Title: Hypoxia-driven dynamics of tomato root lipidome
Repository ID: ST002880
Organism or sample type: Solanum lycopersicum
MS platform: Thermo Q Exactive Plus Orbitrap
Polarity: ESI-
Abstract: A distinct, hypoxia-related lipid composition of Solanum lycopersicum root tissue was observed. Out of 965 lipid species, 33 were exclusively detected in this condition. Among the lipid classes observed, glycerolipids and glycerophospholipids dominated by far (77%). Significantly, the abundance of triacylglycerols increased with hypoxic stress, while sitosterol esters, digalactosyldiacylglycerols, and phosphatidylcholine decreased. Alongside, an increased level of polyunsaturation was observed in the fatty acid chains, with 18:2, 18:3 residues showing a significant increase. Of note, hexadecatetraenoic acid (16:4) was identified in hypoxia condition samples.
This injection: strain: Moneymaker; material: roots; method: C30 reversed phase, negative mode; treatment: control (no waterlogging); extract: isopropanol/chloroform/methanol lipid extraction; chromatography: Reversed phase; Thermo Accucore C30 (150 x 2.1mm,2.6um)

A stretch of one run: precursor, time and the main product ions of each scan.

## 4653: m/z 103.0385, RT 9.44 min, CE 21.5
m/z (Th),rel_int
57.0330,100.0
59.0487,20.0
100.9245,45.8
103.0388,36.9

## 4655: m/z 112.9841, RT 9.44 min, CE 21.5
m/z (Th),rel_int
68.9942,100.0
112.9841,9.8

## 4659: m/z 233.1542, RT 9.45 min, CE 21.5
m/z (Th),rel_int
50.3914,1.7
58.4945,1.7
70.6537,10.2
70.6580,3.9
97.3150,1.7
112.3296,1.7
122.7468,1.8
124.2880,1.8
125.4000,1.5
176.3547,1.7
188.9416,2.2
233.1541,100.0

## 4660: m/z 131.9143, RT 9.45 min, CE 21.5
m/z (Th),rel_int
71.2423,11.0
88.6808,3.2
99.9241,14.8
100.9323,4.0
115.9192,100.0

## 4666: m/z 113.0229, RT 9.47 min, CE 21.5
m/z (Th),rel_int
68.9942,100.0

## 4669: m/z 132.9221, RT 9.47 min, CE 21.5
m/z (Th),rel_int
70.9320,5.4
100.9320,5.8
115.9192,100.0
116.9195,4.3
132.9221,20.0

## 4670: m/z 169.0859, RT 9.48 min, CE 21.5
m/z (Th),rel_int
71.0487,7.6
95.9132,5.7
114.8373,5.7
125.0598,7.4
125.0957,100.0
138.0986,5.5
169.0856,28.0

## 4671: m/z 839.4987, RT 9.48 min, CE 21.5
m/z (Th),rel_int
61.9868,3.1
76.9413,2.5
96.8710,2.4
471.0441,2.7
839.4989,100.0

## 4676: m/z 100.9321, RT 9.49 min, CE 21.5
m/z (Th),rel_int
63.0305,1.4
69.0992,8.3
69.1034,24.6
90.9774,1.1
93.0580,1.4
100.9321,100.0

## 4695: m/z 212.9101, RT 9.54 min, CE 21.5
m/z (Th),rel_int
118.9228,44.3
212.9101,100.0

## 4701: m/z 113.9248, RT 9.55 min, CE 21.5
m/z (Th),rel_int
68.9942,100.0
69.9975,85.1
70.9509,20.3
97.9298,9.5
113.9248,99.9

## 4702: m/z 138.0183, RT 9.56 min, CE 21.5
m/z (Th),rel_int
64.5251,5.2
71.2388,16.1
71.2427,10.3
72.4266,4.8
94.9874,5.0
101.4284,5.2
103.6232,4.8
103.7704,4.8
108.0202,7.9
138.0184,100.0

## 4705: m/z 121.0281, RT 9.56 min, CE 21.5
m/z (Th),rel_int
60.9021,3.2
61.9301,3.1
91.0544,3.4
121.0281,100.0

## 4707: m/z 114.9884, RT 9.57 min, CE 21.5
m/z (Th),rel_int
68.9942,38.0
73.0123,4.6
97.9298,10.3
99.9243,100.0
114.9887,6.0

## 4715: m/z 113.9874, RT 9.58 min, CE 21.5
m/z (Th),rel_int
53.9648,3.5
59.0487,4.8
68.9942,100.0
69.9975,84.9
97.9297,15.6
113.9875,19.1

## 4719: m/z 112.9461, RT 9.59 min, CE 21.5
m/z (Th),rel_int
68.9942,100.0

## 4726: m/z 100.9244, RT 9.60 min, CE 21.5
m/z (Th),rel_int
69.0224,71.9
100.9245,100.0

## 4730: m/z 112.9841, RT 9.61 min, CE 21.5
m/z (Th),rel_int
68.9942,100.0
112.9841,9.8

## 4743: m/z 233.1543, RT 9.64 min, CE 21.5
m/z (Th),rel_int
70.9943,1.6
158.8397,2.0
158.9720,1.6
233.1541,100.0

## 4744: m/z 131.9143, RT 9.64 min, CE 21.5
m/z (Th),rel_int
99.9242,12.0
100.9318,5.2
115.9192,100.0

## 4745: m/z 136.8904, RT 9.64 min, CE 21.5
m/z (Th),rel_int
93.0331,7.7
93.0444,5.3
111.0171,3.4
136.8903,100.0

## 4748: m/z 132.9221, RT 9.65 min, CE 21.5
m/z (Th),rel_int
100.9320,6.0
115.9192,100.0
116.9193,3.5
132.9220,19.3

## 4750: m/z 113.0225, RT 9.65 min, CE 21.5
m/z (Th),rel_int
68.9941,100.0

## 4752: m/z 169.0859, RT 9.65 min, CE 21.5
m/z (Th),rel_int
67.9765,5.3
69.9130,5.5
70.9290,30.6
71.0488,8.6
104.0236,7.4
125.0591,6.2
125.0957,100.0
169.0852,34.2

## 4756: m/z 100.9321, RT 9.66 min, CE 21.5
m/z (Th),rel_int
94.0297,0.7
96.9824,0.7
100.9321,100.0

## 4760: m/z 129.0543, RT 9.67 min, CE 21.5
m/z (Th),rel_int
59.6026,25.0
62.0347,23.4
63.3516,26.0
68.8512,27.5
69.4959,29.9
70.8712,100.0
70.8756,80.2
83.7721,27.2
101.3435,28.4
118.2433,22.9

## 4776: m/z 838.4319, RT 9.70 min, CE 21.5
m/z (Th),rel_int
68.0103,3.6
112.1151,3.4
381.8449,4.0
468.1570,4.5
592.4863,4.8
820.4268,21.1
838.4319,100.0

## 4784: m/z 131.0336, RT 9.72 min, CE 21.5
m/z (Th),rel_int
53.0376,10.7
85.0642,12.2
87.0436,30.9
99.9243,60.7
113.9249,100.0
131.0335,24.4

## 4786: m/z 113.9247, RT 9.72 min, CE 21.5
m/z (Th),rel_int
55.0749,2.0
68.9942,57.6
69.9976,48.4
88.1075,2.2
97.9297,10.0
113.9247,100.0

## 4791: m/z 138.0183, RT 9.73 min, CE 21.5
m/z (Th),rel_int
80.0388,4.6
108.0205,9.0
138.0182,100.0
